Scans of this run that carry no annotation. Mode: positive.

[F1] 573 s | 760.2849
98.984 65, 155.010 553,
234.976 95, 291.003 116,
311.258 999, 447.251 55,
760.281 916

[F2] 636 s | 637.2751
83.085 29, 95.086 51,
98.984 134, 121.101 42,
135.116 27, 155.010 333,
229.047 53, 247.058 71,
311.258 999, 447.250 42,
465.260 33, 637.275 44

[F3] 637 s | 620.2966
81.069 85, 98.984 220,
155.010 999, 289.944 128,
325.274 813, 331.955 224,
393.971 314, 448.282 355,
461.266 299, 477.988 424,
540.008 731, 620.295 802

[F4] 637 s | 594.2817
81.070 43, 95.085 88,
98.984 339, 123.117 30,
155.010 999, 173.020 187,
225.221 76, 268.263 72,
299.259 183, 379.224 107,
422.266 96, 440.279 42,
594.279 566

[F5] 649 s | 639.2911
81.070 47, 95.085 88,
98.984 231, 155.010 793,
173.021 86, 229.047 46,
311.259 317, 313.274 999,
449.267 202, 467.277 155,
639.286 54

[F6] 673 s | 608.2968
95.086 92, 98.984 315,
123.116 33, 155.010 999,
173.021 206, 239.238 75,
282.279 56, 313.274 152,
436.283 92, 608.294 610

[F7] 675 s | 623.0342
98.985 252, 125.992 115,
155.011 999, 269.937 79,
289.944 106, 327.289 831,
331.954 250, 393.971 345,
450.299 323, 455.986 228,
477.990 336, 540.006 640,
623.031 739

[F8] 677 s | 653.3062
81.070 41, 95.085 97,
98.984 210, 155.010 706,
327.289 999, 463.280 201,
481.291 178, 653.300 128

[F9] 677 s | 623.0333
155.010 561, 327.290 886,
450.298 167, 477.991 191,
540.006 409, 623.034 999

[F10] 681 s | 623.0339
98.984 199, 155.010 946,
289.943 153, 327.289 474,
331.954 224, 351.960 198,
393.971 362, 415.973 204,
477.989 388, 540.006 566,
623.032 999

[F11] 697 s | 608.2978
81.070 35, 155.010 240,
234.977 128, 313.274 999,
608.295 729

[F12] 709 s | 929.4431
112.077 26, 412.104 227,
440.097 97, 485.121 98,
503.130 125, 652.312 104,
739.342 26, 927.442 67,
929.437 999

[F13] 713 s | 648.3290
95.085 68, 98.984 296,
121.101 45, 155.011 911,
173.021 209, 252.990 83,
279.268 107, 327.024 54,
353.305 178, 476.313 98,
648.326 999

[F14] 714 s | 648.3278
95.086 81, 98.984 270,
121.102 43, 135.116 41,
155.010 971, 173.021 238,
252.988 73, 279.269 129,
291.004 34, 322.311 60,
353.304 149, 476.314 99,
648.325 999

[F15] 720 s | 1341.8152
128.070 36, 278.135 293,
411.320 83, 450.220 999,
453.334 404, 625.418 148,
712.450 104, 902.542 427,
1341.811 959

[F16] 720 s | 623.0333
125.991 128, 269.938 155,
289.943 186, 327.289 427,
393.971 436, 540.006 811,
623.031 999

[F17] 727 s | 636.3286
95.086 109, 98.984 305,
155.010 999, 311.259 51,
339.289 223, 341.306 160,
634.310 161, 636.325 944

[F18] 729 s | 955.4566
70.065 15, 226.031 21,
412.105 242, 440.098 98,
485.120 105, 503.132 124,
678.328 105, 765.358 34,
953.459 60, 955.453 999

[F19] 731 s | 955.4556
112.075 18, 226.037 15,
268.039 14, 398.088 49,
412.104 246, 440.099 110,
485.120 110, 503.131 138,
678.329 97, 953.456 63,
955.453 999

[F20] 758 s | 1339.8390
128.070 22, 278.134 352,
313.275 80, 395.327 212,
432.208 75, 437.338 278,
450.219 999, 454.291 119,
609.422 116, 696.455 79,
886.546 337, 1339.829 803

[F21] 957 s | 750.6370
70.065 141, 104.070 50,
115.087 999, 201.123 41,
750.634 719

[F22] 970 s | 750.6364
70.065 120, 115.086 999,
359.305 51, 750.633 617

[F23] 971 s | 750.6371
70.065 104, 115.086 999,
141.065 56, 201.125 42,
750.633 556

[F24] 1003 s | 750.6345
70.065 109, 115.086 999,
141.065 48, 750.633 599

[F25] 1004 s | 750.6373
70.065 129, 95.086 28,
104.070 56, 115.087 999,
750.633 576

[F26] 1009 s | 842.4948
121.101 26, 135.117 32,
142.026 28, 155.010 127,
237.221 60, 311.258 999,
434.267 68, 683.465 30,
842.492 452

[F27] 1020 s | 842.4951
121.101 23, 135.117 20,
155.010 144, 237.221 69,
280.263 32, 311.258 999,
434.266 50, 683.463 44,
842.492 468

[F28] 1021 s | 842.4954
121.101 27, 142.026 35,
155.011 166, 237.222 69,
311.258 999, 434.267 67,
683.466 43, 842.493 509

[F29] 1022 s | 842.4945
95.085 24, 121.101 21,
135.116 24, 142.026 28,
155.010 180, 237.221 72,
311.258 999, 434.267 68,
683.463 43, 842.492 494

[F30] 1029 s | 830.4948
81.070 43, 95.086 60,
155.010 307, 299.258 887,
311.258 609, 339.290 102,
422.270 67, 830.493 999

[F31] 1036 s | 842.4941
97.101 22, 135.116 31,
155.010 153, 237.221 67,
311.258 999, 434.266 56,
842.493 536

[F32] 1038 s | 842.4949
98.983 21, 135.116 32,
155.010 195, 237.221 66,
311.258 999, 434.266 64,
842.492 533

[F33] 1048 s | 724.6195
70.065 128, 115.086 999,
333.291 40, 351.301 78,
724.618 548

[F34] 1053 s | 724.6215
70.065 122, 115.086 999,
141.065 50, 351.301 72,
724.619 511

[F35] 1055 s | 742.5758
70.065 111, 115.086 999,
141.065 52, 351.301 71,
742.574 468

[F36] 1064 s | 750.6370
70.065 130, 115.086 999,
263.238 41, 359.305 38,
750.633 569

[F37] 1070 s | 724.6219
70.065 137, 115.087 999,
141.066 55, 351.300 66,
724.620 599

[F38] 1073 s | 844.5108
95.086 73, 123.117 43,
155.010 254, 311.257 301,
313.273 999, 339.290 187,
842.492 149, 844.507 714

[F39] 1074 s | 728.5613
70.065 128, 115.086 999,
141.066 40, 619.539 61,
728.560 417

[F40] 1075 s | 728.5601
70.065 110, 115.086 999,
141.065 36, 725.621 63,
728.560 417

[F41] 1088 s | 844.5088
95.085 28, 155.010 184,
237.221 80, 311.258 187,
313.273 999, 844.507 679

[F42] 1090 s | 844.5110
95.085 34, 155.010 195,
237.221 63, 311.259 196,
313.274 999, 434.268 67,
844.507 699

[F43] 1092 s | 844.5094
95.085 31, 155.010 156,
311.258 174, 313.274 999,
434.268 60, 844.508 563

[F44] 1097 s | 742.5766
70.065 109, 115.086 999,
141.066 48, 351.300 97,
742.573 513

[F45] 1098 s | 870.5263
95.085 36, 155.010 230,
237.221 59, 311.258 304,
339.290 999, 870.525 670

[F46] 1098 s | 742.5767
70.065 110, 115.086 999,
351.299 60, 377.317 54,
742.574 496

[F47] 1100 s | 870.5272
95.086 42, 135.117 43,
155.010 226, 311.259 268,
339.289 999, 870.524 721

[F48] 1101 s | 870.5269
95.085 50, 109.101 33,
155.010 252, 311.258 319,
339.290 999, 870.525 666

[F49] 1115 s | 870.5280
121.101 42, 155.010 257,
311.257 316, 339.290 999,
870.523 822

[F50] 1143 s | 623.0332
223.052 999, 279.114 523,
393.972 303, 477.990 364,
540.006 540, 623.032 759

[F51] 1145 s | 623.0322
223.053 550, 279.115 300,
393.971 416, 477.990 351,
540.008 688, 623.032 999

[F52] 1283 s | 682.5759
70.065 111, 115.087 999,
323.270 51, 682.573 598

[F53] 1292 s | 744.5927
70.065 46, 95.086 31,
115.086 374, 121.101 24,
135.117 26, 141.067 21,
168.103 35, 195.003 43,
196.097 999, 351.304 30,
726.582 52, 742.575 127,
744.586 79

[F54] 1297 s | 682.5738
70.065 127, 115.086 999,
305.258 41, 323.270 76,
682.571 575

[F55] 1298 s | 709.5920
70.065 113, 86.060 28,
115.086 999

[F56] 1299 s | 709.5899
70.065 124, 115.087 999,
201.123 40, 323.269 36

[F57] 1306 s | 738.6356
70.065 118, 115.087 999,
351.299 55, 738.634 424

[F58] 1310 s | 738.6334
70.065 143, 115.087 999,
141.067 86, 365.315 50,
738.634 369

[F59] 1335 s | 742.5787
70.065 86, 115.087 751,
196.097 999, 377.315 47,
742.574 430

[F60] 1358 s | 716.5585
70.065 112, 115.087 999,
123.117 49, 577.517 116,
716.561 403

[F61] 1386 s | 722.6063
70.065 125, 104.071 47,
115.087 999, 197.081 205,
722.603 500

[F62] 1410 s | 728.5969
81.070 43, 95.085 49,
115.087 132, 135.117 31,
196.097 999, 728.595 138

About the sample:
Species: Vibrio
MS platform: impact II
Medium: agar
Strain: Of-T7-21
Extract: Wet
Title: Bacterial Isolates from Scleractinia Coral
